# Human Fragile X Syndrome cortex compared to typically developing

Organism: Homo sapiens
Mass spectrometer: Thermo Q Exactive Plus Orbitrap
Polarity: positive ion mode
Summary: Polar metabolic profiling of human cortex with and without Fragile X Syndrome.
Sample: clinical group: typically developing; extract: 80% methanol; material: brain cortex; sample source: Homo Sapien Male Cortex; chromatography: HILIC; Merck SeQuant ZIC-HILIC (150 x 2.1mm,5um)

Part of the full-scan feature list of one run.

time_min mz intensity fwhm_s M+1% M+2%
7.95 296.066 6.8e5 24 - -
8.00 362.083 1.6e6 13 - -
8.00 132.059 1.2e6 11 - -
8.00 515.212 1.1e6 11 30 -
8.00 284.106 8.8e5 14 - -
8.04 132.072 1.1e7 11 - -
8.04 389.179 2.8e6 16 16 -
8.04 132.068 2.7e6 9 - -
8.07 132.072 1.0e7 14 - -
8.07 91.059 1.3e6 26 - -
8.09 132.083 4.6e6 24 - -
8.09 132.127 1.5e6 17 - -
8.12 134.077 1.1e6 24 - -
8.12 115.050 9.6e5 26 - -
8.14 132.082 1.2e7 27 - -
8.14 132.081 9.4e6 23 - -
8.14 136.048 9.1e5 19 - -
8.16 263.146 1.8e7 19 10 -
8.19 90.055 4.1e7 7 - -
8.19 133.074 1.9e7 27 - -
8.19 147.076 7.0e6 6 - -
8.21 132.077 1.7e9 26 5 -
8.21 154.058 1.3e6 13 - -
8.23 114.066 1.7e7 20 4 -
8.23 84.045 5.9e6 6 - -
8.28 129.066 1.2e7 10 - -
8.28 132.062 2.6e6 10 - -
8.28 132.027 1.6e6 17 - -
8.28 87.056 7.8e5 36 - -
8.31 132.089 1.4e6 31 - -
8.31 132.051 7.8e5 21 - -
8.35 84.045 2.4e7 7 - -
8.35 126.022 3.5e6 6 - -
8.35 169.058 2.5e6 10 - -
8.38 129.066 1.5e7 9 6 -
8.38 230.096 3.3e6 13 8 -
8.38 83.061 2.3e6 16 - -
8.38 203.223 1.3e6 73 17 -
8.40 104.071 2.1e6 6 - -
8.42 147.076 1.5e8 16 0 1
8.42 101.071 3.3e6 14 5 -
8.42 148.073 1.3e6 16 - -
8.42 146.165 7.5e5 68 - -
8.45 130.050 1.4e8 17 0 1
8.45 156.077 1.1e7 18 - -
8.45 148.080 8.7e6 14 11 -
8.45 131.053 7.8e6 16 11 -
8.45 133.061 2.8e6 16 - -
8.45 85.048 1.7e6 17 - -
8.47 104.071 1.0e7 4 - -
8.47 146.092 2.5e6 17 - -
8.50 126.022 1.9e7 14 2 4
8.50 74.097 3.4e6 61 - -
8.50 261.144 1.2e6 18 15 -
8.54 87.044 1.2e7 6 - -
8.54 190.071 3.1e6 18 10 -
8.54 256.092 3.1e6 21 - -
8.54 102.055 1.9e6 11 - -
8.57 104.071 3.6e7 6 - -
8.57 86.060 1.2e7 7 - -
8.57 202.071 4.2e6 20 11 -
8.57 134.045 1.3e6 6 - -
8.57 172.060 8.5e5 18 - -
8.59 148.060 3.3e7 7 - -
8.61 264.119 2.4e6 20 11 -
8.64 133.080 3.1e6 9 - -
8.64 384.115 1.0e6 23 15 -
8.66 227.114 3.4e6 18 9 -
8.66 88.076 2.5e6 16 - -
8.66 132.102 1.4e6 119 - -
8.68 308.091 7.6e6 21 12 5
8.68 184.064 1.2e6 11 - -
8.71 86.061 2.2e7 16 5 -
8.71 330.073 7.8e5 18 - -
8.73 148.060 8.1e7 9 - -
8.73 104.071 6.5e7 17 0 -
8.73 399.144 1.7e6 18 19 -
8.76 87.044 2.6e7 18 4 -
8.76 105.074 3.0e6 18 - -
8.83 216.063 9.3e6 20 6 -
8.83 118.061 1.1e6 6 - -
8.85 184.073 2.7e8 23 5 1
8.85 262.050 5.2e6 24 6 4
8.85 367.139 3.6e6 16 12 -
8.85 88.076 2.5e6 11 - -
8.85 86.097 1.8e6 30 6 -
8.85 125.000 1.5e6 18 - -
8.85 198.053 1.5e6 20 - -
8.85 238.045 1.4e6 21 - -
8.85 206.055 1.4e6 21 - -
8.85 185.071 1.1e6 18 - -
8.87 158.118 4.9e6 20 10 -
8.87 113.071 1.8e6 8 - -
8.87 95.086 1.5e6 20 10 -
8.87 148.067 8.1e5 24 - -
8.87 292.058 7.1e5 21 - -
8.90 130.050 4.5e7 18 - -
8.90 102.055 9.2e6 24 - -
8.90 158.045 5.7e6 24 6 -
8.90 98.985 1.9e6 87 - -
